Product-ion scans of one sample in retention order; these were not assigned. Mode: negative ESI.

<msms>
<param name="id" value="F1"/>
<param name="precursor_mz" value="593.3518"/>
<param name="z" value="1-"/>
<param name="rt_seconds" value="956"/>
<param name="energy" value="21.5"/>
<mass>100.9321 115.9194 158.9745 291.3270 324.2543 325.2563 385.3550 408.3340 428.4445 512.4518</mass>
<i>129 356 999 42 82 68 50 46 50 47</i>
</msms>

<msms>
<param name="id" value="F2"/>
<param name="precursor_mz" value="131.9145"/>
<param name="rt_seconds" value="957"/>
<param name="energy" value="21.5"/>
<mass>99.9243 100.9324 115.9194</mass>
<i>75 65 999</i>
</msms>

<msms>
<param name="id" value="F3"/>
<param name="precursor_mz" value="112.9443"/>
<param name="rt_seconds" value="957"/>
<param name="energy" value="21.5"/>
<mass>68.9943</mass>
<i>999</i>
</msms>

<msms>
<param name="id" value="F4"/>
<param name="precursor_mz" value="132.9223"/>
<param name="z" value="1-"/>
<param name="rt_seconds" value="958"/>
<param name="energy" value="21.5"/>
<mass>100.9321 115.9194 116.9198 132.9223</mass>
<i>69 999 44 209</i>
</msms>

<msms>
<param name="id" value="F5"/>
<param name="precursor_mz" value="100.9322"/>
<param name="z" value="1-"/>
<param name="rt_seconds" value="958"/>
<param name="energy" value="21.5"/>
<mass>99.9244 100.9023 100.9247 100.9322 100.9665 101.0231</mass>
<i>323 6 331 999 6 5</i>
</msms>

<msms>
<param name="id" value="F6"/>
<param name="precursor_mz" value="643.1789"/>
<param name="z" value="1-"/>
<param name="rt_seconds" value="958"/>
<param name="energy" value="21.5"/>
<mass>67.9258 72.0469 100.9323 115.9194 158.9745 384.0352 388.4478 403.2866</mass>
<i>33 34 209 421 999 38 44 33</i>
</msms>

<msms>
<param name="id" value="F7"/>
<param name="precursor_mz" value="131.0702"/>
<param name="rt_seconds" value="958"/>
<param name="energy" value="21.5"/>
<mass>59.0326 61.0893 85.0643 87.0437 99.9243 108.8894 113.9249 131.0701</mass>
<i>63 83 202 519 447 71 999 425</i>
</msms>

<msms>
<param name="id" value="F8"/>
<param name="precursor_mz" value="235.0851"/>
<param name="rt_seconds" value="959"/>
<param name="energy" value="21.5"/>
<mass>70.9885 90.9319 102.9319 103.9185 106.9271 128.9839 137.0507 145.0156 146.9588 173.0102 173.0424 178.0396 202.9415</mass>
<i>918 470 298 201 363 244 149 999 510 240 155 264 251</i>
</msms>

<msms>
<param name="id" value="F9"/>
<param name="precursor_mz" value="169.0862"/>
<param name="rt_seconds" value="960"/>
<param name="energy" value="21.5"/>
<mass>65.0437 71.0484 83.0488 97.0646 123.0801 125.0595 125.0960 125.1505 169.0863</mass>
<i>34 57 45 67 48 92 999 36 444</i>
</msms>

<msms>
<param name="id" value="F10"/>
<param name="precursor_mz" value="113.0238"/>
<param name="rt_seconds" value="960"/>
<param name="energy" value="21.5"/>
<mass>68.9943</mass>
<i>999</i>
</msms>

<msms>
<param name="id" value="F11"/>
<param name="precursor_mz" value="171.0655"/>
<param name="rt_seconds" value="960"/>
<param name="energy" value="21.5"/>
<mass>59.0124 72.9645 109.0643 111.0798 127.0751 127.1115 166.9454 171.0653</mass>
<i>93 66 104 127 999 184 78 333</i>
</msms>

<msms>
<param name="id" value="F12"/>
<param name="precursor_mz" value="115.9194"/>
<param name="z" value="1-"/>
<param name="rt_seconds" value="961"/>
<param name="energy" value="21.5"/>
<mass>99.9244 115.9194</mass>
<i>119 999</i>
</msms>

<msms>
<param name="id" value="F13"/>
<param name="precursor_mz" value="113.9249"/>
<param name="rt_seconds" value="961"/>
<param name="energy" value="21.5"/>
<mass>59.0487 68.9943 69.9976 97.9298 113.9249</mass>
<i>12 543 541 125 999</i>
</msms>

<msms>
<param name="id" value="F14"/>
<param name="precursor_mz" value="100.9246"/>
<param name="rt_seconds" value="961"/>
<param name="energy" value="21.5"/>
<mass>83.9293 100.9247</mass>
<i>19 999</i>
</msms>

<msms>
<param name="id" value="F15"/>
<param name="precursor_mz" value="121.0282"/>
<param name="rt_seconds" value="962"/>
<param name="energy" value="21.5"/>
<mass>66.0385 94.0283 121.0282</mass>
<i>15 45 999</i>
</msms>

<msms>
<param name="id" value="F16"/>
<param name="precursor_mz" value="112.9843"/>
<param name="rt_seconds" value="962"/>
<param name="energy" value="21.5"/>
<mass>68.9943 112.9843</mass>
<i>999 102</i>
</msms>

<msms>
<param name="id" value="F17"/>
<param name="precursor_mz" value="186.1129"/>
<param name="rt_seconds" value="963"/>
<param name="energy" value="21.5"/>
<mass>99.9245 125.0960 142.0948 142.8971 158.8921 169.0856 186.1127</mass>
<i>29 619 40 106 202 34 999</i>
</msms>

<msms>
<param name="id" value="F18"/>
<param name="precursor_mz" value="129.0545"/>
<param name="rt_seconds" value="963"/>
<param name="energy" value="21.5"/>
<mass>85.0280 99.9243 101.0229 129.0547</mass>
<i>739 999 327 287</i>
</msms>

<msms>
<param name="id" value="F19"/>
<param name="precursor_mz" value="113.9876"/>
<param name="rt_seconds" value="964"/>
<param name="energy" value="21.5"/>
<mass>57.0330 59.0487 68.9943 69.9976 70.0283 97.9299 113.9876</mass>
<i>21 43 999 823 27 224 183</i>
</msms>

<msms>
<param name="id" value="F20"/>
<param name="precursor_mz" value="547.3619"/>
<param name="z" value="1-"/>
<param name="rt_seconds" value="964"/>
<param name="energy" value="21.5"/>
<mass>68.9942 112.9842</mass>
<i>90 999</i>
</msms>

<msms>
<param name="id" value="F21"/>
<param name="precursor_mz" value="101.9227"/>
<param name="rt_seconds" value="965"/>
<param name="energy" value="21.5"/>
<mass>57.0331 99.9244 101.9227</mass>
<i>21 999 603</i>
</msms>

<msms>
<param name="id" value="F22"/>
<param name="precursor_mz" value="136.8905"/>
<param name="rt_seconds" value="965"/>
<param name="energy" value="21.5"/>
<mass>59.9935 82.0301 83.9157 93.0332 93.0443 97.9250 105.0532 136.8905</mass>
<i>35 33 28 243 41 29 32 999</i>
</msms>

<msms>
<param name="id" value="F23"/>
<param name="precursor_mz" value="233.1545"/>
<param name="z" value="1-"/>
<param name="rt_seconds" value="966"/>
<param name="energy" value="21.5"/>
<mass>74.9986 188.9421 233.1542</mass>
<i>8 28 999</i>
</msms>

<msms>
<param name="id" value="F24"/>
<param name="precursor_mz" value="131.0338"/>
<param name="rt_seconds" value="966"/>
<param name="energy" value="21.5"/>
<mass>85.0643 87.0436 99.9244 113.9249 131.0336</mass>
<i>152 354 281 999 193</i>
</msms>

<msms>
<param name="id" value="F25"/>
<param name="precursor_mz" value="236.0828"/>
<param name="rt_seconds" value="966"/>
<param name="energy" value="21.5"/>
<mass>87.9232 91.9297 97.9915 103.9187 145.9282 174.0087 176.0246 178.0399 203.9405 204.9383 219.1463 236.0827</mass>
<i>105 270 85 299 114 247 678 999 114 106 188 306</i>
</msms>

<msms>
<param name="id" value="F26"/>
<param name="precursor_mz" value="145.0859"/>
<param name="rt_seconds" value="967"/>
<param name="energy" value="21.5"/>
<mass>83.0489 99.0801 99.9244 100.9322 101.0594 101.9327 115.9194 116.9196 116.9275 145.0863</mass>
<i>44 23 67 646 44 82 999 113 49 35</i>
</msms>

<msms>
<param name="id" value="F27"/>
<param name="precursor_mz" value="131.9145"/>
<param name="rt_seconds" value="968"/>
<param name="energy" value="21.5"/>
<mass>99.9245 100.9322 115.9194</mass>
<i>67 49 999</i>
</msms>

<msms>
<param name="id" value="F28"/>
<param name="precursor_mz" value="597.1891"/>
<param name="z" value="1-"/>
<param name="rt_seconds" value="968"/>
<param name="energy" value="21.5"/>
<mass>72.9566 100.9321 112.9843 115.9193 150.1312 158.9744 200.0867 307.6703 330.7988 399.2216 521.1191</mass>
<i>25 192 98 400 24 999 25 25 25 30 28</i>
</msms>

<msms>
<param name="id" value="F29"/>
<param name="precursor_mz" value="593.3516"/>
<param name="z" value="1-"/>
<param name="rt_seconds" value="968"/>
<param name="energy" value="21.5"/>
<mass>100.9323 115.9192 158.9745 167.0320 363.7751 406.4699</mass>
<i>141 333 999 70 78 75</i>
</msms>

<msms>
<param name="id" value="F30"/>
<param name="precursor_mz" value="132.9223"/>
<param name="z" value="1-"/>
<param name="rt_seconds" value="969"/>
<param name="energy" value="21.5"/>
<mass>100.9323 115.9194 116.9197 132.9222</mass>
<i>70 999 48 204</i>
</msms>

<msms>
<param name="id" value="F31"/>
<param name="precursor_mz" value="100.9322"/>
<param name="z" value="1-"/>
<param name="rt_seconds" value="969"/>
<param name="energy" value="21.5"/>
<mass>99.9244 100.9023 100.9246 100.9322 101.0230</mass>
<i>299 8 332 999 5</i>
</msms>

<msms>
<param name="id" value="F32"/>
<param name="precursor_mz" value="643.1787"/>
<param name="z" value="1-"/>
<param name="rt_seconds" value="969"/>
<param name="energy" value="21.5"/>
<mass>100.9323 115.9194 158.9745 212.9125 331.3024 369.8972</mass>
<i>176 463 999 39 35 31</i>
</msms>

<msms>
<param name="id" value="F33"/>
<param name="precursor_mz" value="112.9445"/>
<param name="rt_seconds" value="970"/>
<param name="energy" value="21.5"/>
<mass>68.9943</mass>
<i>999</i>
</msms>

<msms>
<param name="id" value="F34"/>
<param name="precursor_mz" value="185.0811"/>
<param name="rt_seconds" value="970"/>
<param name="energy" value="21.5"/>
<mass>58.9141 59.0120 97.0648 123.0800 125.0958 140.8987 141.0908 156.8938 185.0812</mass>
<i>67 77 94 130 219 432 999 754 632</i>
</msms>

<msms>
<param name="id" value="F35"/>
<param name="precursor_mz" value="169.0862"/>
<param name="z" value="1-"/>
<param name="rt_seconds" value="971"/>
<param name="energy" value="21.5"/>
<mass>51.9702 71.0126 71.0192 71.0488 91.9647 97.0643 125.0591 125.0960 141.0908 169.0862</mass>
<i>43 39 187 79 37 38 76 999 47 356</i>
</msms>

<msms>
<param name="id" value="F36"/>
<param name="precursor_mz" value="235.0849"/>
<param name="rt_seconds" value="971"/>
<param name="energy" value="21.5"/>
<mass>54.9767 90.9321 100.1201 102.9323 106.9269 128.9846 145.0156 146.9586 173.0102 178.0398 188.0216 214.8334</mass>
<i>168 440 159 197 230 356 999 642 345 366 167 208</i>
</msms>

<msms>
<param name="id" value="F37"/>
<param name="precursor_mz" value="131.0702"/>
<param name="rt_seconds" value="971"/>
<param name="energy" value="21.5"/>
<mass>82.8679 85.0645 87.0436 99.9244 113.0234 113.9249 121.1061 131.0702</mass>
<i>102 357 964 372 135 999 113 580</i>
</msms>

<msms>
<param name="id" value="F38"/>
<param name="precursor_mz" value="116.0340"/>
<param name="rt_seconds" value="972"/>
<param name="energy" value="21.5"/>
<mass>73.0281 99.9244 100.9249</mass>
<i>39 999 36</i>
</msms>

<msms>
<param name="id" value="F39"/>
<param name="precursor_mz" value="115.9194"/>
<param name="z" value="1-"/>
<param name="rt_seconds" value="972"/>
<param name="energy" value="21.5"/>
<mass>99.9243 115.9194</mass>
<i>103 999</i>
</msms>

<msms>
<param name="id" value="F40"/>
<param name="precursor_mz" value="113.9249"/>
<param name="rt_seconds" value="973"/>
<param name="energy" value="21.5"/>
<mass>51.0070 68.9943 69.9977 70.0281 97.9300 113.9249</mass>
<i>26 999 901 29 108 953</i>
</msms>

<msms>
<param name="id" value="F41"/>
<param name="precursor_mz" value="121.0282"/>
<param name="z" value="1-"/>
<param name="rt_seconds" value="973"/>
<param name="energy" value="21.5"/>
<mass>57.0598 93.8718 94.0287 121.0282</mass>
<i>21 20 43 999</i>
</msms>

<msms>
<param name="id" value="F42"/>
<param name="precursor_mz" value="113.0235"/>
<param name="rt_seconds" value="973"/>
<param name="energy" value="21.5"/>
<mass>68.9943</mass>
<i>999</i>
</msms>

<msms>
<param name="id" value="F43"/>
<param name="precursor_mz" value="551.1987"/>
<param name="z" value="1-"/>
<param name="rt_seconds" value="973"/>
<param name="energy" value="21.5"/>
<mass>68.9943 112.9843 219.7590 406.3778</mass>
<i>90 999 39 46</i>
</msms>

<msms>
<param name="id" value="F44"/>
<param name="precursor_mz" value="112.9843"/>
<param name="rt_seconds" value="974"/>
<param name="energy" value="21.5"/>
<mass>68.9943 112.9843</mass>
<i>999 98</i>
</msms>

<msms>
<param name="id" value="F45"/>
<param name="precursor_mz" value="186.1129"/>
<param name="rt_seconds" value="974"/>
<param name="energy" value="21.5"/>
<mass>50.9078 125.0959 142.0940 142.8975 158.8924 186.1129</mass>
<i>27 627 32 70 94 999</i>
</msms>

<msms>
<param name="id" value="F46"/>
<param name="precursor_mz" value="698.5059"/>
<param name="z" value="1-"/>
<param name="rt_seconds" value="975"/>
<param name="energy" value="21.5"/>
<mass>56.9681 100.9322 115.9195 152.9949 158.9745 232.2486 256.1627 284.2684 299.1606 507.9469</mass>
<i>35 168 407 41 999 38 45 53 37 39</i>
</msms>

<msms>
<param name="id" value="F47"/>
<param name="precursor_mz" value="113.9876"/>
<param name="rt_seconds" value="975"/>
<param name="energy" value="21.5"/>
<mass>59.0488 68.9943 69.9976 97.9298 113.9876</mass>
<i>34 999 714 80 144</i>
</msms>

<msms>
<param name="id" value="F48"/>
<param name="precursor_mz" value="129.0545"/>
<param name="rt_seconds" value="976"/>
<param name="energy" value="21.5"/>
<mass>69.8834 85.0281 88.0386 101.0233 126.1132 129.0547</mass>
<i>250 999 212 447 210 390</i>
</msms>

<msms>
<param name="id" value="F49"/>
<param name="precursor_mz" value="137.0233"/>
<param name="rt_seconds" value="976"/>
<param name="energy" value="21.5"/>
<mass>93.0331 108.0202 137.0233</mass>
<i>827 168 999</i>
</msms>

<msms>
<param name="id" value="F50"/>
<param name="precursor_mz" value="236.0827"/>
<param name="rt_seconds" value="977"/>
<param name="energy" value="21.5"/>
<mass>68.0390 86.9122 91.9300 103.9188 133.9772 145.9297 174.0087 176.0243 178.0400 219.0121 219.0314 236.0824</mass>
<i>78 84 220 154 105 92 204 824 999 140 92 275</i>
</msms>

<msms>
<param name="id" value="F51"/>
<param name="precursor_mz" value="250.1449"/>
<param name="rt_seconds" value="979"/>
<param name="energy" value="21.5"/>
<mass>58.0681 68.9660 68.9702 77.9381 103.9188 134.9862 164.2142 250.1448</mass>
<i>19 83 568 23 41 31 20 999</i>
</msms>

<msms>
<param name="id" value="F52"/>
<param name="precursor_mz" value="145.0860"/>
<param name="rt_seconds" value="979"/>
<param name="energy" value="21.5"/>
<mass>83.0487 99.0801 99.9244 100.9322 101.0594 101.9323 115.9194 116.9195 116.9274 145.0861</mass>
<i>91 41 60 366 96 32 999 97 35 74</i>
</msms>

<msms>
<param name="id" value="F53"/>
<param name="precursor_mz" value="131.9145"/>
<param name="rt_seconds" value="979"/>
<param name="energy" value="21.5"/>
<mass>99.9244 100.9321 115.9194</mass>
<i>65 88 999</i>
</msms>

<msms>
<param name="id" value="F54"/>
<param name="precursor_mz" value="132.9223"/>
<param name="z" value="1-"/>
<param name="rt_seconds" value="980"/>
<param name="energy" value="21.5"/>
<mass>100.9322 115.9194 116.9195 132.9223</mass>
<i>53 999 41 178</i>
</msms>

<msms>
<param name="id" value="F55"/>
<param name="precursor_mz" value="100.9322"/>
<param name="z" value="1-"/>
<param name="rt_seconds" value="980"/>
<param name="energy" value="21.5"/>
<mass>66.0103 96.8594 100.9322</mass>
<i>7 8 999</i>
</msms>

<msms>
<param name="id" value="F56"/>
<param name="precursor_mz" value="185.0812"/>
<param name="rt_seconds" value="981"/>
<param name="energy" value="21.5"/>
<mass>51.9805 70.9010 70.9051 123.0806 125.0957 140.8985 141.0908 156.8941 185.0820</mass>
<i>98 544 185 162 331 562 999 802 608</i>
</msms>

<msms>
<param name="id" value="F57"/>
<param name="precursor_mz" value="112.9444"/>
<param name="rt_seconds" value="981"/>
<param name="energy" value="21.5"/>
<mass>68.9943</mass>
<i>999</i>
</msms>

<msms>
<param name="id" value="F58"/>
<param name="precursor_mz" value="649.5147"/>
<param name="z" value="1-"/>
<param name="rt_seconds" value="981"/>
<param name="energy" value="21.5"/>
<mass>52.0624 54.0070 56.0816 57.0815 68.9942 111.0663 112.9843 389.2912 398.3181 407.2020 524.7923</mass>
<i>35 36 45 41 153 44 999 46 45 46 45</i>
</msms>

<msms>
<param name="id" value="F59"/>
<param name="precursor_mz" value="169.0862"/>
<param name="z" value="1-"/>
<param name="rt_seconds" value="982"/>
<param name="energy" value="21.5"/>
<mass>51.0292 71.0489 97.0645 115.1466 116.0577 123.0796 125.0594 125.0960 169.0862</mass>
<i>39 73 83 37 42 46 130 999 420</i>
</msms>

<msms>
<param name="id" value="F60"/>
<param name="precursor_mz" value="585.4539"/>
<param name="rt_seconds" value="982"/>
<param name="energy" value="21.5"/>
<mass>59.0124 59.9482 65.0515 265.9338 363.1580 478.4838 481.4413 512.5305 538.5196 539.5247 585.4529</mass>
<i>230 56 44 31 32 32 48 33 53 999 677</i>
</msms>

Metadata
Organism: Solanum lycopersicum
Mass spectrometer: Thermo Q Exactive Plus Orbitrap
Run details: treatment: hypoxia (48 h waterlogging); material: roots; extract: isopropanol/chloroform/methanol lipid extraction; strain: Moneymaker; method: C30 reversed phase, negative mode; chromatography: Reversed phase; Thermo Accucore C30 (150 x 2.1mm,2.6um)
Study: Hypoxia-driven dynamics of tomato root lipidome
